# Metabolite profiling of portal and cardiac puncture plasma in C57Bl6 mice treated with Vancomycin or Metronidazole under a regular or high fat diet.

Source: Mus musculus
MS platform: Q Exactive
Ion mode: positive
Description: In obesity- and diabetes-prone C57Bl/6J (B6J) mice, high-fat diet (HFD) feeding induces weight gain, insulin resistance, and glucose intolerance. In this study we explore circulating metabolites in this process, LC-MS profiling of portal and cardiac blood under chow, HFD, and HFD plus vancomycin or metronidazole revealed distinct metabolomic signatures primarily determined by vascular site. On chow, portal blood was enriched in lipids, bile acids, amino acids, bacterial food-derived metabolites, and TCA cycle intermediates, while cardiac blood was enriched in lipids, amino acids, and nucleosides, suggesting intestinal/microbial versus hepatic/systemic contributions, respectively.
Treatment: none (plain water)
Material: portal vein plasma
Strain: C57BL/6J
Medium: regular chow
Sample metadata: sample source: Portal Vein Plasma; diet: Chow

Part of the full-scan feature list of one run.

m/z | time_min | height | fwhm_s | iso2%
407.235 | 8.72 | 2.5e5 | 2 | -
145.049 | 8.73 | 8.6e5 | 4 | -
226.103 | 8.73 | 9.4e5 | 3 | -
123.080 | 8.74 | 2.0e5 | 1 | -
129.065 | 8.74 | 4.0e5 | 5 | -
196.153 | 8.75 | 2.2e5 | 9 | -
193.061 | 8.75 | 1.9e5 | 4 | -
248.147 | 8.77 | 7.9e5 | 4 | -
144.981 | 8.77 | 5.6e5 | 43 | -
272.206 | 8.77 | 3.6e5 | 4 | -
205.120 | 8.77 | 4.7e5 | 1 | -
562.840 | 8.77 | 2.0e5 | 8 | -
262.163 | 8.78 | 1.4e6 | 4 | -
100.111 | 8.78 | 2.6e5 | 11 | -
128.019 | 8.78 | 2.4e6 | 2 | -
606.365 | 8.78 | 1.9e6 | 8 | -
166.052 | 8.78 | 1.8e6 | 5 | 5
349.015 | 8.78 | 5.8e5 | 4 | 36
102.127 | 8.80 | 9.1e5 | 3 | -
84.959 | 8.81 | 6.8e5 | 2 | -
132.137 | 8.82 | 2.4e5 | 4 | -
428.279 | 8.83 | 2.3e5 | 4 | -
102.033 | 8.83 | 2.4e5 | 2 | -
221.168 | 8.84 | 2.5e5 | 4 | -
111.038 | 8.85 | 4.1e5 | 3 | -
102.033 | 8.85 | 3.9e5 | 1 | -
84.959 | 8.86 | 1.7e6 | 3 | -
584.854 | 8.86 | 2.9e5 | 6 | -
102.127 | 8.88 | 9.7e5 | 9 | -
102.033 | 8.88 | 4.9e5 | 2 | -
214.916 | 8.88 | 2.4e5 | 7 | -
628.377 | 8.88 | 1.6e6 | 9 | -
117.138 | 8.88 | 1.9e5 | 12 | -
255.942 | 8.89 | 4.6e5 | 8 | -
296.968 | 8.89 | 2.9e5 | 4 | -
642.392 | 8.89 | 2.0e5 | 2 | -
185.022 | 8.89 | 1.4e6 | 13 | -
323.215 | 8.89 | 9.4e5 | 2 | -
171.005 | 8.89 | 3.0e5 | 12 | -
232.927 | 8.89 | 2.8e5 | 3 | -
159.979 | 8.89 | 2.0e5 | 3 | -
84.959 | 8.90 | 2.4e6 | 3 | -
163.109 | 8.90 | 2.2e6 | 5 | -
184.093 | 8.90 | 2.2e6 | 3 | -
628.879 | 8.90 | 1.3e6 | 8 | -
102.033 | 8.90 | 6.3e5 | 4 | -
200.067 | 8.90 | 5.6e5 | 3 | -
193.973 | 8.90 | 4.7e5 | 14 | -
129.978 | 8.90 | 3.7e5 | 9 | -
345.197 | 8.90 | 2.8e5 | 2 | -
122.546 | 8.91 | 6.5e5 | 6 | -
152.946 | 8.91 | 6.2e5 | 12 | -
118.064 | 8.91 | 2.3e5 | 13 | -
170.957 | 8.91 | 2.5e5 | 8 | -
185.097 | 8.91 | 2.4e5 | 4 | -
177.130 | 8.91 | 2.0e5 | 2 | -
248.147 | 8.92 | 1.5e6 | 6 | -
273.953 | 8.92 | 3.8e5 | 8 | -
99.531 | 8.92 | 3.5e5 | 5 | -
141.065 | 8.92 | 1.0e6 | 6 | -
138.054 | 8.93 | 3.0e6 | 1 | -
111.038 | 8.93 | 7.9e5 | 8 | -
142.026 | 8.93 | 4.3e5 | 12 | -
143.996 | 8.94 | 2.8e6 | 13 | -
176.127 | 8.95 | 1.6e6 | 4 | -
243.181 | 8.95 | 9.0e5 | 3 | -
118.085 | 8.95 | 8.0e5 | 3 | -
176.164 | 8.96 | 8.1e5 | 4 | -
102.033 | 8.96 | 3.6e5 | 2 | -
90.525 | 8.96 | 2.3e5 | 11 | -
208.038 | 8.97 | 1.2e6 | 14 | -
341.288 | 8.98 | 7.4e5 | 4 | -
160.036 | 8.99 | 6.0e5 | 4 | -
176.010 | 8.99 | 4.4e5 | 4 | -
173.077 | 8.99 | 3.7e5 | 8 | -
102.127 | 8.99 | 8.7e5 | 1 | -
606.867 | 9.00 | 3.2e5 | 9 | -
650.390 | 9.02 | 1.5e6 | 9 | -
606.365 | 9.02 | 4.7e5 | 8 | -
267.135 | 9.02 | 2.0e5 | 4 | -
127.122 | 9.04 | 2.4e5 | 5 | -
156.041 | 9.06 | 1.8e6 | 7 | -
273.119 | 9.08 | 6.6e5 | 3 | -
102.127 | 9.08 | 1.0e6 | 7 | -
294.211 | 9.09 | 9.3e5 | 3 | -
177.134 | 9.09 | 2.2e5 | 5 | -
158.039 | 9.09 | 1.9e5 | 2 | -
141.113 | 9.13 | 4.1e5 | 2 | -
84.959 | 9.15 | 7.8e5 | 1 | -
159.123 | 9.15 | 2.8e6 | 4 | -
141.113 | 9.15 | 5.9e5 | 2 | -
672.404 | 9.16 | 1.2e6 | 8 | -
119.089 | 9.16 | 1.6e6 | 1 | -
84.959 | 9.16 | 6.9e5 | 2 | -
278.217 | 9.16 | 5.3e5 | 4 | -
245.074 | 9.16 | 2.6e5 | 145 | -
296.043 | 9.16 | 2.0e5 | 7 | -
102.127 | 9.17 | 9.2e5 | 8 | -
243.181 | 9.18 | 2.3e5 | 4 | -
157.169 | 9.18 | 4.0e5 | 3 | -
81.017 | 9.18 | 3.5e5 | 6 | -
84.959 | 9.20 | 6.2e5 | 1 | -
162.112 | 9.21 | 2.4e6 | 2 | -
229.117 | 9.21 | 4.2e5 | 5 | -
81.017 | 9.22 | 2.9e5 | 5 | -
131.128 | 9.22 | 2.2e5 | 3 | -
298.081 | 9.23 | 2.8e5 | 5 | -
174.134 | 9.24 | 4.9e5 | 3 | -
138.054 | 9.25 | 2.8e6 | 4 | -
276.099 | 9.25 | 1.2e6 | 5 | -
241.029 | 9.25 | 4.9e5 | 5 | -
140.606 | 9.26 | 1.2e6 | 4 | -
110.581 | 9.26 | 3.3e5 | 4 | -
140.603 | 9.26 | 2.4e5 | 4 | -
312.164 | 9.27 | 2.4e6 | 3 | 1
292.196 | 9.27 | 1.7e6 | 5 | -
279.202 | 9.27 | 8.1e5 | 4 | -
95.060 | 9.27 | 2.3e5 | 4 | -
694.416 | 9.28 | 7.6e5 | 9 | -
450.210 | 9.29 | 4.4e5 | 3 | -
349.228 | 9.29 | 6.9e5 | 3 | -
130.097 | 9.29 | 2.9e5 | 4 | -
197.100 | 9.30 | 8.2e5 | 4 | -
176.115 | 9.30 | 7.7e5 | 4 | -
84.959 | 9.30 | 5.0e5 | 4 | -
468.956 | 9.30 | 3.2e5 | 8 | -
318.211 | 9.30 | 3.2e6 | 4 | 1
132.101 | 9.30 | 1.1e6 | 2 | -
287.140 | 9.30 | 8.4e5 | 4 | -
75.099 | 9.31 | 3.5e5 | 15 | -
132.101 | 9.32 | 9.9e5 | 2 | -
189.134 | 9.32 | 2.3e5 | 4 | -
102.127 | 9.33 | 8.8e5 | 10 | -
158.117 | 9.34 | 2.1e6 | 3 | -
110.071 | 9.35 | 4.0e5 | 7 | -
81.017 | 9.35 | 3.2e5 | 50 | -
133.096 | 9.36 | 4.7e5 | 1 | -
367.123 | 9.36 | 3.1e5 | 4 | 11
100.111 | 9.36 | 2.6e5 | 255 | -
162.112 | 9.39 | 1.5e6 | 5 | -
148.042 | 9.39 | 6.3e5 | 4 | 7
84.959 | 9.39 | 4.0e5 | 2 | -
167.012 | 9.40 | 2.4e6 | 10 | -
178.058 | 9.40 | 9.9e5 | 7 | -
118.086 | 9.41 | 1.7e6 | 8 | -
115.086 | 9.41 | 1.6e6 | 2 | -
716.429 | 9.41 | 5.0e5 | 9 | -
483.632 | 9.41 | 4.2e5 | 9 | -
134.100 | 9.42 | 7.4e5 | 4 | -
70.065 | 9.42 | 2.7e5 | 4 | -
115.086 | 9.43 | 1.8e6 | 2 | -
155.078 | 9.43 | 8.6e5 | 4 | -
102.127 | 9.43 | 7.8e5 | 2 | -
212.102 | 9.43 | 3.1e5 | 4 | -
89.107 | 9.43 | 6.6e5 | 1 | -
72.080 | 9.43 | 5.5e5 | 2 | -
171.148 | 9.44 | 6.3e5 | 7 | -
75.100 | 9.44 | 3.3e5 | 4 | -
72.080 | 9.46 | 6.8e5 | 2 | -
89.107 | 9.46 | 9.5e5 | 2 | -
179.004 | 9.47 | 1.2e6 | 4 | -
84.080 | 9.49 | 5.3e5 | 1 | -
84.959 | 9.49 | 3.5e5 | 7 | -
221.148 | 9.50 | 3.8e5 | 3 | -
129.101 | 9.51 | 1.4e6 | 1 | -
203.149 | 9.51 | 4.9e5 | 3 | -
135.101 | 9.51 | 2.8e5 | 39 | -
266.158 | 9.51 | 2.1e5 | 4 | -
149.116 | 9.52 | 4.6e5 | 4 | -
262.149 | 9.52 | 2.2e5 | 5 | -
171.148 | 9.52 | 6.5e5 | 8 | -
231.064 | 9.53 | 3.5e5 | 5 | -
694.917 | 9.53 | 2.6e5 | 9 | -
84.080 | 9.53 | 1.8e6 | 3 | -
129.101 | 9.53 | 1.7e6 | 2 | -
185.068 | 9.53 | 4.5e5 | 5 | -
132.076 | 9.53 | 4.5e5 | 7 | -
177.122 | 9.53 | 2.1e5 | 4 | -
191.076 | 9.54 | 5.1e5 | 5 | -
498.307 | 9.54 | 6.0e5 | 8 | -
170.091 | 9.55 | 7.3e5 | 6 | -
738.442 | 9.55 | 3.9e5 | 8 | -
226.115 | 9.55 | 3.8e5 | 4 | -
309.163 | 9.55 | 3.5e5 | 6 | -
116.070 | 9.55 | 1.4e6 | 3 | -
102.127 | 9.56 | 8.4e5 | 4 | -
204.133 | 9.56 | 7.9e5 | 4 | -
205.153 | 9.56 | 7.6e5 | 3 | -
217.153 | 9.56 | 2.4e5 | 3 | -
143.081 | 9.57 | 2.5e6 | 3 | -
167.012 | 9.57 | 1.9e6 | 5 | -
126.102 | 9.58 | 9.6e5 | 1 | -
163.132 | 9.58 | 7.5e5 | 139 | -
203.138 | 9.59 | 5.7e5 | 4 | -
246.154 | 9.60 | 8.1e5 | 4 | -
109.075 | 9.60 | 2.0e5 | 1 | -
118.086 | 9.61 | 7.2e5 | 4 | -
109.075 | 9.61 | 4.8e5 | 1 | -
84.959 | 9.62 | 3.2e5 | 8 | -
127.105 | 9.63 | 1.2e6 | 2 | -
